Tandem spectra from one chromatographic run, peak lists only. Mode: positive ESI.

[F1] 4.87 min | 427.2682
STRONG [> 25 %]: 427.2690. WEAK [≤ 25 %]: 137.0634, 147.0471, 385.1930, 425.2512, 308.0685, 177.0584, 107.0904, 107.0541, 351.0917, 371.2597, 145.0324, 248.0990, 147.1198, 199.1507, 95.0900, 133.1058, 403.2013.

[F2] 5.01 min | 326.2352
STRONG [> 25 %]: 324.2349, 86.1015, 133.1051, 135.1208, 132.1059, 159.1211, 149.1371, 93.0748, 177.1316, 107.0903. WEAK [≤ 25 %]: 151.1162, 131.0901, 105.0742, 121.1051, 91.0582, 135.0841, 83.0539, 81.0745.

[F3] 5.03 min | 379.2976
STRONG [> 25 %]: 344.2605, 361.2885, 379.3004, 147.0842, 163.0804, 273.1891, 151.0806, 175.0789. WEAK [≤ 25 %]: 362.2865, 245.1918, 345.2646, 227.1832, 175.1155, 135.0851, 161.1001, 129.0738, 203.1118, 171.1197.

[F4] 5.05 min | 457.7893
STRONG [> 25 %]: 389.2542. WEAK [≤ 25 %]: 159.1209, 355.2629, 351.1833, 131.0759, 147.1195, 429.2307, 447.2479, 387.2413, 390.2566, 161.1376, 455.2269, 119.0909, 121.1050, 333.1814, 109.1064, 135.1211, 173.1334.

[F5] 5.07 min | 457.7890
STRONG [> 25 %]: 389.2529. WEAK [≤ 25 %]: 387.2377, 351.1873, 333.1785, 159.1197, 355.2613, 353.2050, 147.1197, 447.2422, 371.2144, 390.2540, 455.2621, 131.0723, 157.1061, 177.0569, 247.0867, 369.1887, 133.1026.

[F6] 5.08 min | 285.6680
STRONG [> 25 %]: 224.1284, 215.1234, 206.1176, 233.1328. WEAK [≤ 25 %]: 200.1179, 159.1202, 197.1111, 187.1109, 95.0895, 269.1099, 196.1126, 105.0741, 145.1048, 191.1086, 119.0900, 107.0898, 271.1253, 133.1054.

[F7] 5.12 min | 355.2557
STRONG [> 25 %]: 145.1058, 159.1208, 143.0900, 157.1055, 209.1361, 199.1506, 185.1355, 183.1205, 235.1507, 171.1201, 225.1684, 271.1738, 245.1548, 131.0895, 253.1634, 353.2389, 169.1030, 227.1479.

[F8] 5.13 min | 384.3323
STRONG [> 25 %]: 348.2921, 365.3189, 349.2959. WEAK [≤ 25 %]: 366.3210, 72.0867, 95.0901, 133.1054, 161.1362, 330.2818, 147.1207, 107.0906, 93.0740, 119.0906, 149.1368, 81.0749, 231.2137, 121.1046, 109.1068.

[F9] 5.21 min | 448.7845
STRONG [> 25 %]: 447.2430, 429.2332, 355.2667. WEAK [≤ 25 %]: 124.0799, 446.2678, 140.1106, 138.0960, 159.1217, 139.0991, 430.2356, 253.1924, 147.1205, 133.1056, 373.2791, 356.2706, 411.2223, 161.1378, 145.1051.

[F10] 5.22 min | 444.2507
STRONG [> 25 %]: 138.0955, 251.1786. WEAK [≤ 25 %]: 122.0644, 444.2505, 140.1109, 207.1532, 139.0980, 252.1823, 279.1738, 235.1477, 120.0851, 94.0706.

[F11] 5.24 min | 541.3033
STRONG [> 25 %]: 251.1785, 138.0957, 279.1729, 541.3025. WEAK [≤ 25 %]: 426.2390, 116.0750, 263.1414, 252.1824, 120.0850, 207.1525, 235.1463, 140.1105, 427.2438, 280.1764, 398.2477, 122.0634, 382.2202, 131.0731.

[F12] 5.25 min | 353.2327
STRONG [> 25 %]: 179.0373, 353.2310. WEAK [≤ 25 %]: 335.1903, 351.2196, 317.1818, 145.1059, 197.0458, 147.1212, 121.1063, 135.1213, 159.1196, 180.0408, 299.0962, 235.0978, 105.0740, 133.1030, 149.1342, 151.0428.

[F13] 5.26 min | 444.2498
STRONG [> 25 %]: 138.0954, 251.1788, 444.2513, 122.0648. WEAK [≤ 25 %]: 336.1945, 207.1519, 335.1898, 140.1122, 354.2081, 279.1732, 252.1828, 353.2018, 139.0969, 337.1991, 355.2050, 130.0546, 339.1832, 235.1475.

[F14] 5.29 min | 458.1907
STRONG [> 25 %]: 335.1907, 353.2013, 317.1788. WEAK [≤ 25 %]: 156.1426, 336.1944, 269.2278, 354.2098, 147.1214, 337.1773, 133.1040, 119.0894, 85.0348, 225.2009, 318.1871, 144.0869, 183.1187, 135.1195, 159.1203.

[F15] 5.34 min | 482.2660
STRONG [> 25 %]: 335.1915, 353.2018, 176.1105, 317.1821, 289.1930. WEAK [≤ 25 %]: 158.1006, 336.1949, 188.1471, 354.2066, 245.1674, 169.1373, 318.1854, 290.1949, 86.1015, 177.1134, 279.1728, 160.0799, 132.0838.

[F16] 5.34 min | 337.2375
STRONG [> 25 %]: 335.1920, 317.1808. WEAK [≤ 25 %]: 337.2349, 123.0488, 163.0791, 149.0670, 131.0892, 91.0588, 109.1024, 81.0746, 204.0525, 85.0336, 296.1355, 147.1172, 319.2289, 333.1778, 147.0021, 137.0614.

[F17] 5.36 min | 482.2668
STRONG [> 25 %]: 335.1913, 353.2014, 317.1808. WEAK [≤ 25 %]: 336.1942, 176.1109, 289.1936, 354.2054, 188.1473, 158.0998, 241.1581, 318.1835, 245.1681, 337.1950, 86.1018.

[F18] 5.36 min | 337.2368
STRONG [> 25 %]: 335.1911, 317.1789. WEAK [≤ 25 %]: 318.1855, 109.1053, 145.1053, 123.0473, 149.0618, 163.0797, 121.1048, 85.0320, 213.0927, 335.1536, 303.2001, 111.0814, 137.0636, 110.9804, 93.0747, 149.1017.

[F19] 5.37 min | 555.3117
STRONG [> 25 %]: 555.3118. WEAK [≤ 25 %]: 333.2071, 130.0539, 85.0327, 277.0924, 553.2911, 189.1664, 144.1038, 122.0297, 164.0414, 513.3536, 81.0751, 183.0676, 121.1055, 133.1029, 130.0887, 203.1830, 145.1076.

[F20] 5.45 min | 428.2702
STRONG [> 25 %]: 355.2658. WEAK [≤ 25 %]: 356.2686, 373.2764, 85.0340, 213.1674, 159.1209, 411.2218, 147.1202, 287.2222, 245.1567, 199.1513, 247.1731, 161.1362, 337.2557, 273.1870, 261.1868, 374.2794, 133.1066.

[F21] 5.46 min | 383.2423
STRONG [> 25 %]: 383.2423, 346.2776, 363.3033, 350.3076, 367.3340. WEAK [≤ 25 %]: 151.0798, 163.0796, 275.2032, 381.2621, 347.2784, 72.0867, 381.3150, 351.3078, 119.0887, 247.2103, 364.2988, 107.0892, 126.0949.

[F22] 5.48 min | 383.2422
STRONG [> 25 %]: 383.2415, 346.2765, 363.3038, 350.3077, 367.3350. WEAK [≤ 25 %]: 381.2635, 163.0798, 151.0783, 275.2050, 364.3032, 126.0950, 366.3029, 72.0862, 347.2807, 159.1208, 149.1353, 147.1199, 292.2285.

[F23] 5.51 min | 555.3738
STRONG [> 25 %]: 131.0742, 455.3141. WEAK [≤ 25 %]: 103.0805, 277.0918, 117.0948, 130.0903, 85.0344, 456.3163, 333.2087, 132.0787, 553.3009, 133.1046, 189.1654, 144.1061, 175.1378, 553.2545, 147.1206, 552.3766.

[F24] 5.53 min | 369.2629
STRONG [> 25 %]: 369.2627. WEAK [≤ 25 %]: 355.2653, 367.2466, 213.1666, 159.1203, 254.2063, 147.1206, 107.0897, 199.1507, 119.0903, 133.1054, 247.1722, 185.1376, 145.1047, 245.1584, 211.1520, 135.1194, 121.1042.

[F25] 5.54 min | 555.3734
STRONG [> 25 %]: 131.0742, 103.0799. WEAK [≤ 25 %]: 455.3128, 277.0911, 117.0956, 130.0545, 85.0329, 164.0426, 132.0779, 333.2089, 456.3236, 553.2610, 130.0912, 175.1358, 144.1071, 552.2296, 355.2602, 335.2233.

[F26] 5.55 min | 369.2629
STRONG [> 25 %]: 369.2636. WEAK [≤ 25 %]: 355.2649, 213.1673, 367.2485, 145.1057, 254.2078, 159.1195, 107.0899, 95.0900, 119.0895, 133.1036, 211.1513, 147.1195, 171.1209, 199.1511, 185.1364, 239.1809, 247.1745.

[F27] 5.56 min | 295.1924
STRONG [> 25 %]: 123.0479, 203.1156. WEAK [≤ 25 %]: 174.0957, 224.1279, 131.0897, 81.0740, 151.1139, 134.0618, 145.1070, 109.1047, 105.0741, 125.0610, 137.0617, 191.0626, 154.0797, 232.1366, 121.1026, 150.0675.

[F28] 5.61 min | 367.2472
STRONG [> 25 %]: 367.2477. WEAK [≤ 25 %]: 365.2639, 365.2329, 161.1363, 85.0328, 365.3136, 334.3109, 365.1957, 72.0862, 163.1533, 171.1203, 109.1068, 149.0985, 351.3418.

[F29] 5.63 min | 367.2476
STRONG [> 25 %]: 367.2477, 348.2931, 365.2675, 85.0339. WEAK [≤ 25 %]: 365.3149, 365.2317, 107.0889, 161.1368, 121.1042, 147.1216, 334.3167, 109.1056, 81.0749, 309.2111, 349.2963, 83.0893, 79.0614, 131.0875.

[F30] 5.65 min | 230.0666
STRONG [> 25 %]: 202.0355, 230.0664, 169.0557, 158.0637. WEAK [≤ 25 %]: 174.0408, 130.0327, 203.0390, 156.0841, 197.0874, 215.0438, 184.0777, 170.0617, 202.0695, 115.0584, 175.0244, 184.0255, 143.0515, 204.0344.

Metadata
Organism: Mus musculus
Acquired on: impact
Run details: method: LC-MS C18 positive ESI, maXis Impact; time: day 10 post-infection; material: feces; latitude and longitude as deposited: 32.84 N, 117.26 W; health: healthy; treatment: uninfected control; infection phase: post; extract: 50% methanol
Keywords: Chagas, fecal, Trypanosoma cruzi
